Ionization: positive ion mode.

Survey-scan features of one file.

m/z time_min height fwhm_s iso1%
158.963 0.63 6.2e1 10 -
223.982 0.70 4.0e2 3 -
182.960 0.70 3.8e2 4 -
112.010 0.70 2.9e2 5 -
184.959 0.70 1.5e2 4 -
382.910 0.70 1.4e2 4 -
299.889 0.70 1.2e2 4 -
183.960 0.70 1.1e2 3 -
201.971 0.70 9.1e1 4 -
673.780 0.70 9.0e1 3 -
444.808 0.70 8.9e1 4 -
110.005 0.71 7.7e2 4 -
213.911 0.71 3.3e2 3 -
200.969 0.71 2.8e2 3 -
640.834 0.71 2.2e2 3 -
413.858 0.71 1.9e2 3 -
638.832 0.71 1.9e2 3 -
669.785 0.71 1.7e2 3 -
225.981 0.71 1.6e2 3 -
641.824 0.71 1.6e2 3 -
112.971 0.71 1.4e2 5 -
672.777 0.71 1.3e2 3 -
231.921 0.71 1.2e2 3 -
151.037 0.71 1.2e2 5 -
202.968 0.71 1.0e2 3 -
414.864 0.71 9.8e1 3 -
383.911 0.71 9.5e1 3 -
415.855 0.71 8.6e1 2 -
270.938 0.71 7.6e1 3 -
555.818 0.71 5.9e1 4 -
111.014 0.72 3.1e2 5 -
254.933 0.72 2.6e2 3 -
114.992 0.72 1.5e2 4 -
224.985 0.72 1.3e2 4 -
128.023 0.72 1.2e2 4 -
255.934 0.72 8.9e1 3 -
643.806 0.72 7.4e1 3 -
702.732 0.72 6.9e1 4 -
140.963 0.73 3.1e2 5 -
214.913 0.73 9.9e1 3 -
244.863 0.73 7.2e1 3 -
320.852 0.75 5.4e2 2 -
780.568 0.77 1.4e2 3 -
510.750 0.77 8.4e1 4 -
1014.467 0.77 6.1e1 2 -
274.865 0.78 3.5e2 4 -
528.721 0.78 2.5e2 3 -
778.580 0.78 1.7e2 3 -
610.670 0.78 1.6e2 3 -
694.627 0.78 1.6e2 3 -
1048.406 0.78 1.5e2 3 -
444.765 0.78 1.5e2 2 -
358.817 0.78 1.4e2 3 -
1116.383 0.78 1.2e2 3 -
864.528 0.78 1.1e2 3 -
1114.382 0.78 1.1e2 2 -
1039.420 0.78 8.1e1 3 -
1081.392 0.78 7.6e1 2 -
955.467 0.78 7.1e1 3 -
1282.288 0.78 6.7e1 3 -
998.450 0.78 6.5e1 3 -
290.832 0.79 3.5e3 3 -
542.689 0.79 1.5e3 3 9
292.834 0.79 1.3e3 3 5
458.738 0.79 1.2e3 3 -
460.736 0.79 6.3e2 3 -
716.558 0.79 2.7e2 2 -
626.645 0.79 2.6e2 3 -
794.550 0.79 2.2e2 2 -
710.600 0.79 2.2e2 3 -
796.547 0.79 1.8e2 3 -
964.455 0.79 1.8e2 3 -
862.528 0.79 1.6e2 3 -
884.466 0.79 1.4e2 3 -
190.912 0.79 1.3e2 3 -
616.630 0.79 1.2e2 2 -
1122.354 0.79 1.2e2 3 -
376.788 0.79 1.1e2 2 -
207.889 0.79 1.1e2 3 -
1050.402 0.79 1.0e2 2 -
1034.423 0.79 7.8e1 2 -
1202.333 0.79 7.4e1 3 -
1218.305 0.79 7.3e1 3 -
956.454 0.79 6.8e1 3 -
950.472 0.79 6.4e1 4 -
122.925 0.80 1.1e3 4 -
208.880 0.80 6.8e2 3 -
374.789 0.80 2.6e2 3 -
124.927 0.80 2.4e2 4 -
546.687 0.80 2.1e2 3 -
548.655 0.80 1.9e2 2 -
712.594 0.80 1.8e2 2 -
291.840 0.80 1.8e2 3 -
1132.362 0.80 1.4e2 3 -
948.482 0.80 1.4e2 3 -
1076.383 0.80 6.2e1 2 -
1536.162 0.80 5.8e1 3 -
212.845 0.81 3.4e2 3 -
214.847 0.81 8.6e1 3 -
171.015 0.82 5.7e2 2 -
